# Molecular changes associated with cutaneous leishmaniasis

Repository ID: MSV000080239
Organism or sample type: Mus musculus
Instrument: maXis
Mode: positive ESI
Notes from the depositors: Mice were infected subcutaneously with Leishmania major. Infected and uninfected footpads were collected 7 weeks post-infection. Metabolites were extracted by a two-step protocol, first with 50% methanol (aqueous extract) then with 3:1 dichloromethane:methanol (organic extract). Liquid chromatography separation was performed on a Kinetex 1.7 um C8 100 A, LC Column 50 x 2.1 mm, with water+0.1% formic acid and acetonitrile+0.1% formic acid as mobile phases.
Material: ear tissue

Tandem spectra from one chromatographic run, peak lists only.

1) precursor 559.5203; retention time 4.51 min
81.073:81; 84.084:23; 95.088:20; 109.104:15; 110.064:24; 123.120:100; 420.388:24; 486.432:64; 487.435:23; 559.519:69

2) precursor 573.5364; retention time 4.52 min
81.072:100; 84.085:16; 95.087:21; 110.063:33; 123.120:95; 208.207:19; 226.221:11; 500.451:20; 501.444:10; 573.539:56

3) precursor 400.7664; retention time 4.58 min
86.099:64; 98.989:11; 102.094:11; 116.995:12; 125.002:32; 161.011:10; 181.053:17; 184.076:100; 185.078:9; 264.269:10

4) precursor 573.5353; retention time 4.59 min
81.074:77; 82.069:18; 84.084:53; 95.090:33; 123.120:100; 434.403:22; 500.449:25; 501.453:15; 571.525:17; 573.540:72

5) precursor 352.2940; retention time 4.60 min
81.062:7; 82.068:33; 86.100:56; 91.056:6; 98.987:29; 125.003:73; 143.014:10; 184.076:100; 185.077:10; 264.273:73

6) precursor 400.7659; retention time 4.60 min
86.099:50; 95.090:11; 102.094:24; 104.110:13; 125.003:41; 131.003:21; 140.990:10; 168.013:11; 184.076:100; 264.277:10

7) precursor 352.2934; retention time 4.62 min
82.068:29; 86.100:66; 94.067:6; 95.075:6; 98.987:41; 125.002:74; 143.011:8; 184.077:100; 185.080:10; 264.271:67

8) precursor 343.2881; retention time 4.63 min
79.057:8; 81.073:8; 82.067:14; 86.099:52; 98.985:13; 125.002:100; 180.179:9; 184.076:76; 185.080:12; 264.272:35

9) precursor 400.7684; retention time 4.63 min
86.100:52; 94.069:7; 98.987:9; 102.094:23; 125.002:34; 140.986:8; 157.017:7; 161.011:10; 184.077:100; 264.269:8

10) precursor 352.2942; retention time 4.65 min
82.068:49; 86.100:55; 96.084:13; 98.986:38; 125.003:66; 184.075:100; 185.081:8; 264.179:7; 264.271:75; 265.272:12

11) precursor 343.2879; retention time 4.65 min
81.074:12; 82.071:11; 86.099:29; 95.082:8; 105.050:6; 125.002:66; 184.076:100; 264.271:47; 265.280:6; 341.372:9

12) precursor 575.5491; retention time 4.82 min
81.073:93; 82.071:15; 84.083:28; 95.088:18; 123.120:100; 292.206:16; 500.447:40; 502.461:27; 573.539:46; 575.554:58

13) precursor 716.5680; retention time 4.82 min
79.057:7; 82.069:7; 86.100:33; 95.088:7; 125.002:28; 184.076:100; 185.079:5; 264.270:54; 265.275:13; 282.284:8

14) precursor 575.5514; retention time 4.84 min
81.073:78; 84.083:24; 95.088:24; 110.064:21; 123.120:100; 500.449:39; 501.452:12; 502.458:20; 573.536:19; 575.558:29

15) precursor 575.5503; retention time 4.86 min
79.056:19; 81.073:67; 84.085:21; 95.090:14; 123.120:100; 124.122:14; 500.446:24; 502.462:33; 573.533:35; 575.555:59

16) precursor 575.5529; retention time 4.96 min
81.073:77; 84.084:26; 95.088:17; 123.120:100; 124.123:14; 500.451:20; 502.461:38; 503.465:12; 573.536:30; 575.551:89

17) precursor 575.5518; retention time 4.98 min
81.073:95; 84.085:33; 95.088:18; 123.119:100; 124.122:24; 500.444:33; 502.464:50; 503.464:25; 573.537:20; 575.554:87

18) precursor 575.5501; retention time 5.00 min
81.073:100; 84.083:17; 95.089:19; 110.063:18; 123.119:96; 500.450:19; 502.462:40; 503.466:12; 573.538:12; 575.551:49

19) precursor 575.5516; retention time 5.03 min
81.073:90; 84.084:38; 95.088:27; 123.120:100; 474.464:13; 500.445:21; 502.462:35; 503.467:10; 573.536:13; 575.552:57

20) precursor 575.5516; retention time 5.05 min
79.056:10; 81.074:69; 84.084:37; 95.088:22; 110.063:14; 123.119:100; 500.448:17; 502.465:28; 503.472:15; 575.554:62

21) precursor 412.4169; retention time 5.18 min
79.056:16; 81.075:29; 86.099:19; 110.107:22; 140.988:17; 157.016:24; 394.407:29; 395.395:44; 396.388:17; 412.412:100

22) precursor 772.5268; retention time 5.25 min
79.058:3; 86.100:18; 91.058:3; 125.002:16; 184.076:100; 185.081:4

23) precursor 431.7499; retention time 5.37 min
86.099:100; 98.989:32; 125.004:41; 140.989:31; 165.005:33; 184.075:38; 192.010:19; 193.003:24; 209.013:20; 214.006:19

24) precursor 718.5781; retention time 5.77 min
79.057:6; 81.073:6; 86.099:21; 93.073:5; 95.088:5; 105.073:4; 125.003:17; 184.076:100; 185.080:6; 266.286:3

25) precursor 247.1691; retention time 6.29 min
107.047:4; 124.091:100; 125.085:12; 161.085:11

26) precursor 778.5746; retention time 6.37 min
79.057:6; 81.073:11; 86.099:26; 91.057:9; 93.073:7; 95.089:7; 125.002:20; 184.075:100; 185.078:5; 389.305:7

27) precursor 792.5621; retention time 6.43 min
86.100:24; 87.103:3; 104.110:3; 125.002:18; 184.076:100; 185.079:14; 186.080:6

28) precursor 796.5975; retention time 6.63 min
81.073:4; 86.100:21; 91.057:4; 95.089:3; 125.003:16; 184.076:100; 185.079:7; 655.566:11; 656.570:5

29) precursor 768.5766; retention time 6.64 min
86.099:28; 125.003:18; 184.076:100; 185.079:4; 627.536:3

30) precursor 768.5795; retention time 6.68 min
86.099:23; 125.003:21; 184.076:100; 185.080:5

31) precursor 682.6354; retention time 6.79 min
81.073:7; 82.068:15; 83.088:5; 93.072:5; 95.089:7; 224.239:8; 236.240:100; 237.243:17; 250.255:7; 254.251:17

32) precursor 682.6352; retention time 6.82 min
81.072:5; 82.068:13; 95.087:5; 97.105:4; 224.238:8; 236.240:100; 237.245:18; 250.258:5; 254.251:18; 664.626:7

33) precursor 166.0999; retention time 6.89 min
83.064:15; 84.047:4; 104.054:4; 124.088:100; 125.059:3; 125.111:3; 148.087:5; 166.100:11

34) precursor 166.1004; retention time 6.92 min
83.064:14; 84.047:14; 97.076:5; 103.057:7; 124.089:100; 125.073:5; 125.090:5; 135.092:6; 138.118:6; 166.099:17

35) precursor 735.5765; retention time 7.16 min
86.099:24; 125.002:19; 184.076:100; 185.078:5; 340.298:4

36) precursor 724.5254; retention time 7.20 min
79.058:16; 81.072:20; 83.088:15; 86.099:24; 95.089:16; 125.002:19; 184.076:100; 185.079:17; 339.287:23; 361.276:12

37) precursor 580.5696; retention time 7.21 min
79.058:9; 82.069:23; 93.073:8; 95.089:6; 236.240:29; 238.255:8; 250.256:100; 251.258:15; 268.268:13; 562.558:12

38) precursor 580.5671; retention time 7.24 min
81.071:9; 82.068:26; 96.085:8; 208.207:9; 236.239:30; 238.256:10; 250.256:100; 251.258:17; 268.268:10; 562.559:8

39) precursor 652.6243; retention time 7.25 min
79.058:6; 82.068:22; 96.084:5; 236.240:21; 238.256:12; 250.256:100; 251.260:16; 264.270:10; 268.266:17; 634.619:12

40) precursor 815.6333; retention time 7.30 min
86.099:20; 125.002:16; 184.076:100; 185.079:7

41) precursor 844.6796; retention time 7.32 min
81.074:4; 86.100:19; 125.002:11; 184.076:100; 185.078:7

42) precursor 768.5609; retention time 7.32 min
81.074:4; 86.099:24; 93.073:6; 104.110:4; 107.088:4; 125.003:19; 184.076:100; 185.078:6; 341.307:5; 627.538:6

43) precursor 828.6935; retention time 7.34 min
81.073:9; 82.068:14; 86.100:12; 95.088:6; 123.119:6; 184.076:53; 252.270:19; 264.272:100; 265.273:21; 630.625:7

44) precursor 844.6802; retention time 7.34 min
86.100:16; 125.003:15; 184.076:100; 185.079:6

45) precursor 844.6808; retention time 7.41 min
86.099:17; 125.003:14; 184.076:100; 185.078:7

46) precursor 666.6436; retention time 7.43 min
82.069:18; 121.105:5; 224.238:19; 225.246:5; 236.240:100; 237.243:22; 250.258:10; 254.250:16; 264.271:21; 648.631:9

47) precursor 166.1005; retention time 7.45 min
83.064:22; 84.046:10; 107.063:5; 123.093:4; 124.090:100; 125.072:4; 125.089:7; 148.088:3; 166.101:11

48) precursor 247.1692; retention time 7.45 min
91.058:6; 107.066:28; 118.031:7; 120.087:9; 124.090:100; 125.091:7; 148.090:16; 165.113:7; 194.905:5; 207.126:6

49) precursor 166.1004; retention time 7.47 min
83.064:15; 124.090:100; 125.089:10; 166.102:4

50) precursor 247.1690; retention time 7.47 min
96.090:6; 107.065:16; 109.106:5; 118.041:6; 124.090:100; 125.085:9; 149.111:5; 165.122:5; 206.141:4; 247.168:11

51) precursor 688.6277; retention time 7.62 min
93.075:7; 95.089:6; 97.105:6; 184.074:11; 252.270:6; 264.272:33; 266.287:7; 282.286:16; 538.587:7; 688.621:100

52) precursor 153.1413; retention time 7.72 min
81.070:5; 83.064:6; 95.065:5; 96.082:12; 111.063:6; 125.112:10; 153.142:100

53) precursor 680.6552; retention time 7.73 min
82.068:17; 83.088:8; 95.088:7; 96.083:7; 236.241:10; 238.256:7; 250.256:100; 251.258:18; 264.272:8; 268.265:13

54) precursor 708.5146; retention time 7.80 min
251.048:22; 264.271:32; 327.079:55; 383.141:71; 439.204:70; 495.266:100; 496.272:25; 551.331:33; 607.395:28; 663.457:17

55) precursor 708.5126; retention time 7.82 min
251.050:29; 327.080:78; 383.141:88; 439.204:84; 440.206:20; 495.266:100; 496.271:25; 551.329:41; 607.390:45; 663.454:31

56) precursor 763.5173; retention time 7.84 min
86.099:22; 101.074:100; 102.078:5; 125.003:17; 184.076:92; 185.079:5

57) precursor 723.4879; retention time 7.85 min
327.080:83; 383.143:68; 439.204:85; 495.267:100; 496.267:29; 551.331:50; 607.391:38; 663.452:32; 685.437:99; 686.439:38

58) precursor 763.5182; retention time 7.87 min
86.100:15; 98.074:4; 101.074:100; 125.002:14; 184.076:76; 185.081:5

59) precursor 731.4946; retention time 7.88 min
81.075:10; 83.088:10; 86.100:13; 125.002:18; 184.076:100; 339.293:40; 340.298:15; 495.266:14; 686.439:64; 687.442:46

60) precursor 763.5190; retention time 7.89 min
86.100:21; 101.074:100; 102.076:3; 125.002:8; 184.076:67; 185.081:4

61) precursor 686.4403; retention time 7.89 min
250.256:9; 251.258:11; 252.052:4; 328.083:7; 384.147:7; 440.207:8; 441.210:4; 496.274:7; 497.273:10; 686.441:100

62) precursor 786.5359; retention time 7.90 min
86.099:18; 123.058:3; 124.090:46; 125.002:17; 125.088:5; 184.076:100; 185.077:5; 495.266:3

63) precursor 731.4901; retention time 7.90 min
86.100:12; 95.089:18; 125.003:13; 184.075:100; 251.049:13; 339.293:38; 340.291:15; 495.265:12; 686.437:56; 687.437:29

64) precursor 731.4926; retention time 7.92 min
81.073:11; 82.073:11; 83.089:17; 86.099:22; 125.003:15; 184.076:100; 339.290:30; 495.269:12; 686.440:42; 687.444:33

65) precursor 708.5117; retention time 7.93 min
251.048:39; 327.080:100; 383.142:91; 439.205:83; 440.208:20; 495.267:82; 496.271:29; 551.329:37; 607.395:35; 663.455:29

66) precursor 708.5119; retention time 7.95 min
251.048:26; 327.080:79; 383.143:79; 439.206:88; 495.268:100; 496.271:30; 551.331:43; 607.393:38; 608.393:23; 663.459:24

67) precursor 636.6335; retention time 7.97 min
79.058:7; 81.073:6; 82.068:25; 93.074:7; 236.241:7; 250.256:100; 251.259:15; 264.269:9; 268.267:9; 310.317:7

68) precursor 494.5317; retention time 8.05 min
85.065:4; 85.103:9; 88.078:5; 102.096:4; 128.108:4; 242.251:23; 256.267:8; 270.285:11; 492.511:5; 494.532:100

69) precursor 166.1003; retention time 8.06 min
83.064:15; 84.050:5; 107.063:7; 124.090:100; 125.077:4; 166.098:10

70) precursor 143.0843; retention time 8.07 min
98.954:8; 101.076:16; 121.968:100; 131.965:11

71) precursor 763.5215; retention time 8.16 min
86.100:13; 101.075:30; 125.003:14; 184.075:100; 185.079:6

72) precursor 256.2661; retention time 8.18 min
81.070:14; 110.101:13; 123.108:13; 128.043:11; 132.072:10; 179.117:10; 181.176:13; 238.150:9; 239.158:10; 256.265:100

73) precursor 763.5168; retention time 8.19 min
86.099:24; 101.074:37; 125.004:11; 184.077:100; 185.077:5; 186.086:4

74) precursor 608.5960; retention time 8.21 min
79.056:9; 82.068:40; 93.074:13; 95.085:9; 236.240:40; 237.238:9; 250.256:100; 251.259:21; 264.270:16; 268.265:17

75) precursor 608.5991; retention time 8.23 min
79.058:9; 82.068:50; 96.083:11; 236.241:39; 237.247:10; 250.257:100; 251.257:15; 264.270:10; 268.265:18; 590.591:10

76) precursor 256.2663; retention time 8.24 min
82.066:8; 88.079:9; 130.069:7; 151.125:12; 155.069:8; 168.089:9; 172.183:13; 241.102:10; 254.248:7; 256.263:100

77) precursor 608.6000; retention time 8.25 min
82.068:37; 93.073:9; 96.085:12; 97.104:9; 236.239:32; 237.242:11; 250.255:100; 251.258:19; 264.273:14; 268.267:18

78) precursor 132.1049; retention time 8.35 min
86.100:82; 93.048:14; 98.952:11; 118.059:13; 121.968:100; 123.966:16; 132.106:22

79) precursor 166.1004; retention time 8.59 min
83.064:19; 84.047:7; 107.063:4; 124.090:100; 125.093:12; 148.092:4; 166.101:8

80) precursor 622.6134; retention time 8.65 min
79.056:16; 82.069:67; 93.074:15; 95.088:15; 96.084:23; 236.240:100; 237.243:16; 250.254:26; 254.249:19; 264.272:56

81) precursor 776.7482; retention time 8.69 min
81.072:6; 82.068:15; 184.076:15; 224.241:13; 236.240:100; 237.241:13; 250.256:13; 254.250:11; 264.271:38; 759.743:7

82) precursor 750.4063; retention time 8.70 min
147.120:18; 236.241:36; 331.148:20; 693.345:29; 694.359:12; 695.344:14; 709.380:100; 710.385:42; 711.376:39; 712.383:13

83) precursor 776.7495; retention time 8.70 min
79.057:6; 82.068:11; 184.075:6; 224.240:12; 236.240:100; 237.242:16; 250.255:13; 254.252:11; 264.271:27; 265.277:7

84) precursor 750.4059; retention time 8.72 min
147.120:15; 219.095:18; 236.239:22; 331.147:14; 693.351:32; 695.355:13; 709.381:100; 710.385:45; 711.380:48; 712.386:15

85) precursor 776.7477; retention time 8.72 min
82.069:10; 83.089:5; 184.076:9; 224.238:10; 236.240:100; 237.243:17; 250.256:8; 254.252:8; 264.272:21; 758.737:9

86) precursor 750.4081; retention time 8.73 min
219.095:14; 331.148:18; 471.151:13; 693.351:44; 694.355:13; 695.350:18; 709.381:100; 710.385:40; 711.382:44; 712.384:16

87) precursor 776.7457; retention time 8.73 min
82.068:11; 93.072:5; 184.077:9; 224.240:17; 236.240:100; 237.243:20; 250.256:12; 254.249:9; 264.271:18; 758.742:10

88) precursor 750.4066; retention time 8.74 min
147.120:15; 331.147:20; 333.070:13; 471.151:15; 693.350:30; 695.351:13; 709.380:100; 710.385:37; 711.380:42; 712.383:16

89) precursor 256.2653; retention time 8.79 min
94.068:11; 97.065:13; 121.082:11; 124.115:10; 133.096:10; 153.053:12; 186.104:10; 195.094:12; 210.109:10; 256.267:100

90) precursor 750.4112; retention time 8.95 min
147.118:19; 184.078:18; 219.093:18; 331.145:18; 471.154:15; 693.348:32; 695.347:18; 709.381:100; 710.384:37; 711.381:37

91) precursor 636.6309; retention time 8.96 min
82.069:53; 93.073:8; 95.090:10; 96.085:9; 250.254:100; 251.258:16; 264.273:22; 268.267:16; 268.303:9; 482.526:8

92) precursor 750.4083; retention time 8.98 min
184.077:26; 236.241:20; 331.151:19; 333.069:20; 471.152:18; 693.354:34; 709.381:100; 710.384:46; 711.377:34; 712.382:22

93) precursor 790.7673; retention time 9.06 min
82.068:13; 86.099:7; 125.002:9; 184.077:45; 238.255:10; 250.256:100; 251.259:13; 264.273:7; 268.267:13; 772.760:7

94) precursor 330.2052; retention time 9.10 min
83.064:30; 95.088:20; 107.062:32; 124.090:100; 125.083:14; 125.099:14; 148.088:11; 165.117:28; 207.127:33; 230.149:13

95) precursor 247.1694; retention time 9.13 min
83.064:13; 107.063:15; 124.090:100; 125.093:13; 148.091:15; 149.091:8; 165.113:3; 247.169:5

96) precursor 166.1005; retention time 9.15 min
83.065:23; 84.048:5; 84.069:4; 124.090:100; 126.079:4; 166.100:10

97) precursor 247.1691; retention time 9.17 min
83.064:9; 84.067:4; 107.063:11; 124.090:100; 125.093:8; 148.087:16; 165.116:8; 189.117:5

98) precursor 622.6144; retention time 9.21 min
81.060:19; 82.069:46; 96.083:28; 236.238:100; 237.243:34; 250.256:16; 254.254:28; 264.275:44; 265.275:17; 282.277:14

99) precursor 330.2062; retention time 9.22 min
83.064:36; 84.067:6; 107.062:28; 124.090:100; 148.089:54; 165.116:65; 166.106:6; 207.128:38; 230.141:16; 231.126:8

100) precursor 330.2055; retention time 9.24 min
83.064:53; 84.068:8; 107.064:26; 124.089:100; 125.088:8; 148.089:52; 149.092:7; 165.117:56; 207.128:24; 230.143:11
